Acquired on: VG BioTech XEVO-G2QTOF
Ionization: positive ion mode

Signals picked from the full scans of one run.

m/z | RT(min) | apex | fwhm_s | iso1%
122.925 | 0.82 | 2.0e3 | 2 | -
82.029 | 1.11 | 1.7e2 | 6 | -
100.038 | 1.11 | 5.1e1 | 6 | -
82.029 | 1.37 | 4.7e2 | 4 | -
85.028 | 1.39 | 9.4e1 | 6 | -
246.099 | 1.45 | 1.6e2 | 5 | -
84.044 | 1.46 | 9.1e2 | 5 | -
103.054 | 1.65 | 1.7e2 | 3 | -
123.054 | 1.65 | 6.4e1 | 6 | -
122.065 | 1.74 | 1.5e2 | 2 | -
104.058 | 1.76 | 4.2e1 | 2 | -
92.061 | 1.78 | 4.2e1 | 3 | -
121.065 | 1.81 | 7.4e3 | 5 | 7
93.070 | 1.81 | 1.4e3 | 5 | 6
103.054 | 1.81 | 1.0e3 | 5 | -
91.054 | 1.81 | 5.9e2 | 5 | -
77.038 | 1.81 | 5.3e2 | 5 | -
104.061 | 1.85 | 7.9e1 | 4 | -
98.059 | 1.99 | 1.2e2 | 4 | -
91.055 | 2.05 | 1.7e2 | 2 | -
152.080 | 2.06 | 9.5e1 | 4 | -
253.149 | 2.20 | 1.1e2 | 2 | -
72.080 | 2.21 | 4.1e2 | 5 | -
251.139 | 2.21 | 5.1e3 | 4 | 22
163.039 | 2.21 | 4.5e3 | 4 | 6
135.044 | 2.21 | 1.1e3 | 4 | -
89.107 | 2.21 | 1.0e3 | 4 | -
107.049 | 2.21 | 1.2e2 | 3 | -
145.028 | 2.22 | 1.3e3 | 4 | -
234.112 | 2.22 | 8.6e2 | 4 | -
117.034 | 2.22 | 7.2e2 | 4 | 7
89.039 | 2.22 | 3.9e2 | 3 | -
146.034 | 2.22 | 9.3e1 | 4 | -
115.085 | 2.22 | 7.0e1 | 3 | -
120.080 | 2.29 | 2.7e3 | 3 | -
166.084 | 2.29 | 5.9e2 | 2 | -
103.053 | 2.29 | 1.4e2 | 3 | -
130.050 | 2.38 | 3.0e2 | 5 | -
163.039 | 2.43 | 8.3e3 | 4 | 10
251.139 | 2.43 | 7.6e3 | 4 | 19
234.112 | 2.43 | 2.1e3 | 4 | -
145.028 | 2.43 | 2.1e3 | 4 | 10
117.033 | 2.43 | 1.3e3 | 4 | 14
89.108 | 2.43 | 1.2e3 | 4 | 6
72.081 | 2.43 | 4.7e2 | 4 | -
107.049 | 2.43 | 2.6e2 | 3 | -
77.041 | 2.43 | 1.2e2 | 3 | -
89.038 | 2.44 | 6.1e2 | 4 | 12
135.043 | 2.45 | 1.3e3 | 4 | 12
115.085 | 2.45 | 9.6e1 | 10 | -
79.051 | 2.45 | 6.0e1 | 3 | -
252.147 | 2.54 | 4.6e1 | 2 | -
89.041 | 2.66 | 1.0e2 | 1 | -
135.044 | 2.69 | 1.6e3 | 4 | 5
136.045 | 2.69 | 7.0e1 | 4 | -
163.039 | 2.70 | 3.9e3 | 4 | 9
145.027 | 2.70 | 1.6e3 | 6 | 7
117.033 | 2.70 | 1.1e3 | 4 | 9
89.038 | 2.70 | 7.8e2 | 4 | 12
146.037 | 2.70 | 1.0e2 | 2 | -
117.065 | 2.79 | 1.4e2 | 3 | -
79.054 | 2.81 | 8.5e2 | 3 | -
77.039 | 2.81 | 3.2e2 | 3 | -
135.080 | 2.82 | 1.5e4 | 5 | 12
103.054 | 2.82 | 9.5e2 | 3 | -
121.061 | 2.82 | 7.4e1 | 3 | -
105.070 | 2.84 | 3.3e3 | 3 | 8
91.055 | 2.84 | 2.4e2 | 6 | -
107.083 | 2.84 | 1.0e2 | 4 | -
104.062 | 2.84 | 7.4e1 | 3 | -
106.069 | 2.84 | 6.5e1 | 5 | -
303.050 | 2.94 | 1.8e3 | 2 | -
774.215 | 2.94 | 3.9e2 | 2 | -
305.058 | 2.94 | 9.9e1 | 2 | -
129.054 | 2.95 | 8.6e1 | 2 | -
775.223 | 2.96 | 1.1e2 | 3 | -
287.055 | 3.04 | 2.2e3 | 2 | -
759.220 | 3.04 | 1.3e2 | 2 | -
611.162 | 3.05 | 5.8e2 | 2 | 11
163.038 | 3.08 | 5.8e3 | 5 | -
145.028 | 3.08 | 2.5e3 | 4 | -
117.033 | 3.08 | 1.5e3 | 2 | -
79.054 | 3.08 | 9.5e1 | 4 | -
135.043 | 3.09 | 2.0e3 | 2 | 16
89.038 | 3.09 | 1.1e3 | 4 | -
164.046 | 3.10 | 3.9e2 | 4 | -
758.228 | 3.16 | 1.1e3 | 2 | -
145.029 | 3.21 | 8.5e2 | 3 | -
117.034 | 3.21 | 2.0e2 | 3 | -
177.054 | 3.22 | 7.5e2 | 3 | -
472.238 | 3.33 | 5.9e2 | 4 | -
308.202 | 3.34 | 5.2e1 | 3 | -
470.230 | 3.35 | 9.3e2 | 3 | -
220.098 | 3.35 | 3.0e2 | 2 | -
135.047 | 3.37 | 1.8e2 | 5 | -
163.039 | 3.40 | 1.8e3 | 4 | 4
117.033 | 3.41 | 2.8e2 | 3 | -
89.038 | 3.41 | 2.0e2 | 4 | -
145.028 | 3.42 | 7.9e2 | 3 | -
135.042 | 3.42 | 2.3e2 | 4 | -
163.035 | 3.46 | 1.4e2 | 2 | -
308.200 | 3.46 | 7.8e1 | 2 | -
470.227 | 3.47 | 4.3e2 | 2 | -
147.043 | 3.51 | 6.0e2 | 3 | -
235.180 | 3.58 | 1.3e3 | 4 | 14
86.096 | 3.58 | 9.4e2 | 5 | 9
145.029 | 3.69 | 2.2e2 | 2 | -
219.150 | 3.74 | 8.1e2 | 3 | -
131.049 | 3.75 | 8.5e2 | 3 | -
202.123 | 3.75 | 6.8e2 | 3 | 23
103.054 | 3.75 | 2.4e2 | 3 | -
132.055 | 3.76 | 1.3e2 | 3 | -
133.048 | 3.82 | 6.2e1 | 2 | -
613.181 | 3.90 | 1.2e2 | 4 | -
303.050 | 3.91 | 1.5e4 | 5 | 17
611.164 | 3.91 | 2.5e3 | 4 | 31
465.104 | 3.91 | 2.2e3 | 4 | -
129.052 | 3.91 | 4.7e2 | 4 | -
85.028 | 3.91 | 4.1e2 | 4 | -
449.108 | 3.91 | 2.3e2 | 4 | -
129.056 | 3.94 | 2.7e2 | 5 | -
85.024 | 3.94 | 1.6e2 | 5 | -
466.115 | 3.94 | 1.5e2 | 5 | 30
287.055 | 4.10 | 1.5e3 | 2 | -
85.026 | 4.17 | 1.3e2 | 7 | -
147.065 | 4.19 | 1.8e2 | 4 | -
287.055 | 4.20 | 1.3e4 | 3 | 18
449.106 | 4.20 | 1.9e3 | 3 | -
595.166 | 4.20 | 1.8e3 | 3 | 33
129.054 | 4.20 | 3.7e2 | 4 | -
85.030 | 4.20 | 2.2e2 | 4 | -
289.068 | 4.20 | 2.0e2 | 3 | -
147.063 | 4.21 | 2.1e2 | 5 | -
127.039 | 4.22 | 4.3e1 | 3 | -
596.190 | 4.23 | 1.1e2 | 2 | -
562.190 | 4.37 | 6.8e2 | 3 | -
177.053 | 4.37 | 6.4e2 | 3 | -
145.026 | 4.37 | 1.2e2 | 3 | -
314.139 | 4.38 | 5.1e2 | 3 | 23
577.316 | 4.52 | 1.5e2 | 3 | -
576.298 | 4.53 | 6.3e2 | 3 | 20
122.025 | 4.53 | 4.3e1 | 3 | -
607.275 | 4.56 | 2.4e2 | 4 | -
606.264 | 4.60 | 3.0e2 | 4 | -
590.281 | 4.62 | 2.0e3 | 2 | 33
608.288 | 4.62 | 1.5e3 | 4 | 37
265.158 | 4.62 | 5.7e2 | 2 | -
169.086 | 4.63 | 5.1e2 | 5 | 10
283.170 | 4.64 | 2.7e2 | 3 | -
423.195 | 4.64 | 3.8e1 | 3 | -
173.098 | 4.65 | 1.2e2 | 6 | -
592.294 | 4.88 | 1.0e3 | 2 | -
169.085 | 4.99 | 7.5e2 | 3 | -
123.078 | 5.01 | 1.1e2 | 2 | -
753.329 | 5.05 | 1.9e3 | 3 | -
608.293 | 5.26 | 2.2e3 | 2 | -
125.096 | 5.30 | 1.8e2 | 3 | -
169.085 | 5.32 | 1.9e3 | 5 | -
161.092 | 5.33 | 5.9e1 | 8 | -
169.085 | 5.44 | 2.0e3 | 6 | 9
123.080 | 5.52 | 7.4e2 | 5 | -
125.095 | 5.52 | 3.2e2 | 11 | -
109.062 | 5.52 | 2.3e1 | 8 | -
107.084 | 5.53 | 1.7e2 | 7 | -
550.214 | 5.79 | 8.7e1 | 3 | -
125.095 | 5.81 | 3.0e2 | 12 | -
151.076 | 5.81 | 1.2e2 | 9 | -
125.056 | 5.81 | 7.1e1 | 14 | -
169.086 | 5.82 | 3.0e3 | 9 | 10
567.226 | 5.82 | 2.7e3 | 9 | 21
568.225 | 5.82 | 8.4e2 | 8 | 48
123.080 | 5.82 | 3.8e2 | 12 | -
433.241 | 5.82 | 1.6e2 | 9 | -
451.249 | 5.82 | 1.6e2 | 6 | -
147.117 | 5.82 | 6.0e1 | 8 | -
549.215 | 5.83 | 3.1e2 | 8 | -
153.087 | 5.83 | 1.0e2 | 6 | -
191.105 | 5.83 | 6.2e1 | 6 | -
223.114 | 5.83 | 3.9e1 | 9 | -
531.207 | 5.85 | 3.4e2 | 7 | -
415.231 | 5.85 | 1.7e2 | 5 | -
107.085 | 5.85 | 1.1e2 | 8 | -
549.231 | 5.85 | 6.8e1 | 9 | -
170.091 | 5.89 | 2.4e2 | 10 | -
451.239 | 5.89 | 5.3e1 | 7 | -
126.100 | 5.89 | 3.8e1 | 8 | -
171.082 | 5.91 | 4.6e1 | 10 | -
223.114 | 5.92 | 3.9e1 | 9 | -
187.151 | 5.94 | 2.8e1 | 12 | -
169.085 | 6.03 | 1.1e3 | 4 | 16
485.256 | 6.03 | 8.8e2 | 4 | -
123.078 | 6.04 | 1.8e2 | 7 | -
123.082 | 6.06 | 2.1e2 | 5 | -
281.153 | 6.06 | 1.6e2 | 4 | -
123.081 | 6.27 | 8.0e1 | 7 | -
171.077 | 6.53 | 5.0e1 | 3 | -
435.252 | 6.55 | 2.7e2 | 3 | -
453.250 | 6.57 | 1.4e2 | 2 | -
283.171 | 6.57 | 9.2e1 | 2 | -
265.152 | 6.60 | 2.8e1 | 3 | -
109.103 | 6.67 | 2.8e1 | 7 | -
145.099 | 6.70 | 8.0e1 | 3 | -
147.115 | 6.70 | 7.4e1 | 4 | -
423.289 | 6.71 | 1.7e3 | 4 | 29
123.079 | 6.71 | 4.2e2 | 4 | -
125.095 | 6.71 | 3.3e2 | 3 | -
256.215 | 6.71 | 1.8e2 | 3 | -
251.181 | 6.71 | 1.4e2 | 3 | -
131.084 | 6.71 | 1.4e2 | 4 | -
159.116 | 6.71 | 1.1e2 | 4 | -
169.086 | 6.72 | 1.0e3 | 4 | 8
405.278 | 6.72 | 3.4e2 | 3 | 23
277.192 | 6.72 | 5.3e1 | 3 | -
255.210 | 6.73 | 4.1e2 | 5 | -
155.084 | 6.73 | 1.1e2 | 4 | -
387.264 | 6.73 | 6.7e1 | 4 | -
143.086 | 6.74 | 6.1e1 | 5 | -
121.099 | 6.75 | 2.5e1 | 6 | -
247.155 | 6.88 | 2.0e2 | 6 | -
973.530 | 6.89 | 1.9e4 | 6 | 71
283.169 | 6.89 | 7.2e3 | 5 | 27
169.085 | 6.89 | 5.7e3 | 5 | -
433.237 | 6.89 | 5.1e3 | 4 | 34
265.158 | 6.89 | 3.7e3 | 5 | 22
451.247 | 6.89 | 2.4e3 | 4 | 24
301.179 | 6.89 | 2.3e3 | 4 | 10
937.509 | 6.89 | 8.9e2 | 4 | 60
955.515 | 6.89 | 7.3e2 | 4 | -
263.142 | 6.89 | 5.3e2 | 6 | -
281.154 | 6.89 | 4.2e2 | 4 | -
397.216 | 6.89 | 4.1e2 | 5 | -
239.142 | 6.89 | 1.5e2 | 4 | -
125.096 | 6.89 | 1.3e2 | 7 | -
469.258 | 6.93 | 1.3e4 | 6 | 36
415.226 | 6.93 | 1.3e3 | 5 | -
123.081 | 6.93 | 2.4e2 | 4 | -
173.090 | 6.93 | 1.2e2 | 4 | -
435.252 | 7.20 | 1.5e2 | 1 | -
287.144 | 7.23 | 1.9e2 | 3 | -
261.128 | 7.23 | 6.4e1 | 6 | -
433.237 | 7.24 | 1.4e3 | 4 | 28
397.224 | 7.24 | 1.1e2 | 2 | -
171.079 | 7.25 | 2.1e2 | 3 | -
125.060 | 7.25 | 5.6e1 | 4 | -
281.149 | 7.29 | 8.6e1 | 5 | -
293.188 | 7.39 | 1.7e2 | 3 | -
211.111 | 7.39 | 1.6e2 | 5 | -
417.241 | 7.39 | 9.2e1 | 2 | -
223.135 | 7.40 | 3.9e1 | 4 | -
451.243 | 7.79 | 2.5e2 | 2 | -
433.240 | 7.79 | 9.7e1 | 4 | -
452.259 | 7.80 | 9.1e1 | 2 | -
169.080 | 7.97 | 7.1e1 | 3 | -
169.090 | 7.98 | 2.4e2 | 2 | -
453.256 | 7.98 | 1.2e2 | 2 | -
417.238 | 8.00 | 7.6e1 | 3 | -
171.078 | 8.13 | 5.1e1 | 1 | -
431.221 | 8.13 | 7.2e1 | 2 | -
197.095 | 8.14 | 6.9e1 | 3 | -
171.082 | 8.16 | 1.2e2 | 3 | -
261.219 | 8.38 | 1.7e2 | 2 | -
518.321 | 8.51 | 1.1e3 | 2 | 44
184.073 | 8.52 | 2.1e3 | 4 | -
518.326 | 8.53 | 1.4e3 | 3 | 34
86.097 | 8.53 | 1.0e2 | 2 | -
185.071 | 8.54 | 1.5e2 | 2 | -
519.314 | 8.56 | 6.9e1 | 1 | -
520.321 | 8.57 | 8.7e1 | 1 | -
184.072 | 8.71 | 1.8e2 | 2 | -
518.335 | 8.71 | 2.0e2 | 1 | -
184.074 | 9.13 | 2.5e3 | 3 | -
502.331 | 9.13 | 1.1e2 | 1 | -
124.999 | 9.14 | 9.3e1 | 1 | -
520.342 | 9.14 | 1.6e3 | 2 | 42
86.094 | 9.14 | 8.0e1 | 2 | -
185.076 | 9.16 | 1.7e2 | 1 | -
125.007 | 9.16 | 2.7e1 | 2 | -
104.107 | 9.33 | 8.9e1 | 2 | -
184.073 | 9.34 | 2.4e2 | 2 | -
607.257 | 10.82 | 2.5e3 | 3 | 36
606.239 | 10.82 | 3.6e2 | 1 | -
608.213 | 10.83 | 1.1e2 | 1 | -
579.257 | 10.83 | 1.5e2 | 1 | -
519.251 | 10.83 | 7.9e1 | 1 | -
547.240 | 10.83 | 3.3e2 | 2 | -
520.239 | 10.83 | 4.1e1 | 1 | -
606.253 | 10.83 | 4.4e2 | 1 | -
474.208 | 10.83 | 3.5e1 | 1 | -
473.197 | 10.84 | 4.5e1 | 2 | -
606.229 | 10.85 | 1.9e2 | 3 | -
548.229 | 10.85 | 8.5e1 | 2 | -
547.254 | 10.85 | 9.0e1 | 2 | -
607.270 | 10.89 | 4.5e2 | 2 | -
608.252 | 10.90 | 2.2e2 | 4 | -
547.233 | 10.90 | 1.5e2 | 3 | -
619.260 | 11.01 | 7.7e2 | 3 | -
638.269 | 11.01 | 6.2e2 | 3 | -
636.261 | 11.01 | 3.2e2 | 2 | -
559.234 | 11.03 | 7.7e2 | 4 | -
531.233 | 11.09 | 2.7e1 | 4 | -
561.249 | 11.10 | 1.5e3 | 3 | -
562.245 | 11.10 | 3.8e2 | 2 | -
624.292 | 11.10 | 1.6e2 | 3 | -
621.271 | 11.10 | 9.2e3 | 3 | 46
620.254 | 11.10 | 3.5e2 | 3 | -
475.211 | 11.10 | 2.0e2 | 3 | -
593.258 | 11.10 | 1.2e2 | 4 | -
533.250 | 11.12 | 5.1e2 | 5 | -
593.278 | 11.12 | 1.8e2 | 3 | -
596.272 | 11.17 | 2.3e2 | 4 | -
593.276 | 11.21 | 3.0e4 | 5 | -
533.255 | 11.21 | 4.0e3 | 4 | -
592.269 | 11.21 | 8.6e2 | 4 | -
492.256 | 11.21 | 1.8e2 | 4 | -
492.238 | 11.21 | 1.1e2 | 4 | -
519.254 | 11.21 | 1.0e2 | 4 | -
463.232 | 11.23 | 5.5e1 | 4 | -
592.286 | 11.24 | 1.4e2 | 3 | -
461.226 | 11.25 | 1.7e2 | 2 | -
461.234 | 11.26 | 1.8e2 | 2 | -
607.292 | 11.40 | 1.2e4 | 4 | 47
547.270 | 11.40 | 1.9e3 | 4 | -
610.319 | 11.40 | 1.7e2 | 1 | -
520.288 | 11.40 | 2.6e1 | 5 | -
460.226 | 11.41 | 2.0e2 | 3 | -
548.259 | 11.42 | 2.0e2 | 4 | -
108.904 | 11.80 | 1.2e2 | 4 | -
149.935 | 11.80 | 1.2e2 | 3 | -
147.930 | 11.87 | 1.4e2 | 4 | -
338.342 | 11.91 | 3.6e2 | 2 | -
149.931 | 11.99 | 2.3e2 | 5 | -
147.929 | 12.07 | 1.6e2 | 9 | -
106.904 | 12.09 | 4.3e1 | 4 | -
149.925 | 12.17 | 7.1e1 | 2 | -
147.926 | 12.18 | 9.4e1 | 5 | -
149.933 | 12.28 | 1.5e2 | 9 | -
147.933 | 12.28 | 1.8e2 | 7 | -
147.930 | 12.43 | 2.8e2 | 5 | -
147.932 | 12.64 | 2.0e2 | 1 | -
149.929 | 12.74 | 1.3e2 | 6 | -
147.933 | 12.75 | 2.0e2 | 6 | -
149.935 | 12.75 | 1.6e2 | 3 | -
111.020 | 12.79 | 2.5e2 | 5 | -
97.967 | 13.71 | 3.9e1 | 5 | -
100.932 | 13.86 | 5.4e1 | 4 | -
97.970 | 13.86 | 5.4e1 | 2 | -
97.968 | 13.97 | 7.2e1 | 6 | -
97.966 | 14.22 | 3.7e1 | 5 | -
97.968 | 14.46 | 3.9e1 | 6 | -
97.969 | 14.67 | 7.8e1 | 4 | -
97.967 | 14.74 | 6.0e1 | 4 | -
